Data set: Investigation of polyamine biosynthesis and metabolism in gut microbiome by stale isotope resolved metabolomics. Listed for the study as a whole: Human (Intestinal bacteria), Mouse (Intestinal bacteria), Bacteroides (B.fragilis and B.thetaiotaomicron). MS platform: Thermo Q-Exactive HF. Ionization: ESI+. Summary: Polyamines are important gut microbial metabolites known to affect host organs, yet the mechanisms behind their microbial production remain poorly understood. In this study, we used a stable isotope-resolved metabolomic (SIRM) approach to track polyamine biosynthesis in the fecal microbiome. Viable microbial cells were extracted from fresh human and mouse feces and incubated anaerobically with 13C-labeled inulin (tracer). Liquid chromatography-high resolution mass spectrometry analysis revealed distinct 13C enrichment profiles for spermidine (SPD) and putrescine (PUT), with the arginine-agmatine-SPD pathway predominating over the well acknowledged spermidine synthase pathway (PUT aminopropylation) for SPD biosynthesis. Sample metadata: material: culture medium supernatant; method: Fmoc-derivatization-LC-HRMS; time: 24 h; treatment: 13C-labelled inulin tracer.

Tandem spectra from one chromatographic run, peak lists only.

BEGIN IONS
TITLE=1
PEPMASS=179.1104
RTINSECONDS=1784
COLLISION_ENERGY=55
56.532 70
58.444 77
59.623 84
80.097 76
88.611 83
109.410 92
144.924 100
END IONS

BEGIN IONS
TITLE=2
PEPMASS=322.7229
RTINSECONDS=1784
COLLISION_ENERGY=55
79.085 67
105.079 92
130.844 79
242.885 79
250.010 100
255.064 96
END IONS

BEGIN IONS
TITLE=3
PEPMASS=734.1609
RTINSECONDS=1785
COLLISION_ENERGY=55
57.669 72
59.251 73
62.722 78
68.875 74
77.414 80
109.802 77
109.816 90
151.669 97
418.232 100
443.284 90
541.131 86
END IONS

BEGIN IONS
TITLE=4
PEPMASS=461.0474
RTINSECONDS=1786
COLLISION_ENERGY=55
52.531 64
54.332 63
63.717 78
63.986 74
81.641 67
85.133 72
85.243 71
97.983 70
149.566 76
151.564 80
196.549 80
308.651 100
316.540 88
END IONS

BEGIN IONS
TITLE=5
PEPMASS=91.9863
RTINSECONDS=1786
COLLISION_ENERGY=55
52.080 74
60.973 76
62.028 61
62.969 86
62.973 64
62.991 69
63.946 79
68.888 82
71.028 82
73.892 69
83.030 100
85.933 77
END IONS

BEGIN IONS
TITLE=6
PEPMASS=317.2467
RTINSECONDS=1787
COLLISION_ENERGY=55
61.829 84
64.840 82
73.553 83
92.775 81
108.513 85
257.500 100
273.427 96
END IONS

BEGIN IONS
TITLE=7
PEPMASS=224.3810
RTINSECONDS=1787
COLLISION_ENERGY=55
60.412 73
61.692 70
63.012 61
70.585 72
74.063 71
77.235 69
83.605 78
90.657 77
103.138 100
163.760 81
END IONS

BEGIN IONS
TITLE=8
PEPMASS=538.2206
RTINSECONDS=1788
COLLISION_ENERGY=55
54.439 72
60.986 79
87.375 84
96.483 100
122.349 96
399.494 92
END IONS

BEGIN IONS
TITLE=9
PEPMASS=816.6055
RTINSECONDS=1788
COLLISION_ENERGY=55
78.535 83
78.686 86
85.591 81
206.391 89
259.476 86
277.972 100
684.368 95
END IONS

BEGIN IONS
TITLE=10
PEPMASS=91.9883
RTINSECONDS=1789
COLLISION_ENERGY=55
91.845 100
END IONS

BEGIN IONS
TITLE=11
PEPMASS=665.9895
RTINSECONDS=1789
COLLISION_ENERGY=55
82.900 73
90.017 70
163.151 78
317.898 92
335.778 100
500.373 100
524.593 86
END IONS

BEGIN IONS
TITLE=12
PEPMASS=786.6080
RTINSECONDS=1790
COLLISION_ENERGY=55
59.891 67
68.889 92
69.895 76
76.028 74
91.990 82
349.781 95
530.049 90
530.531 100
END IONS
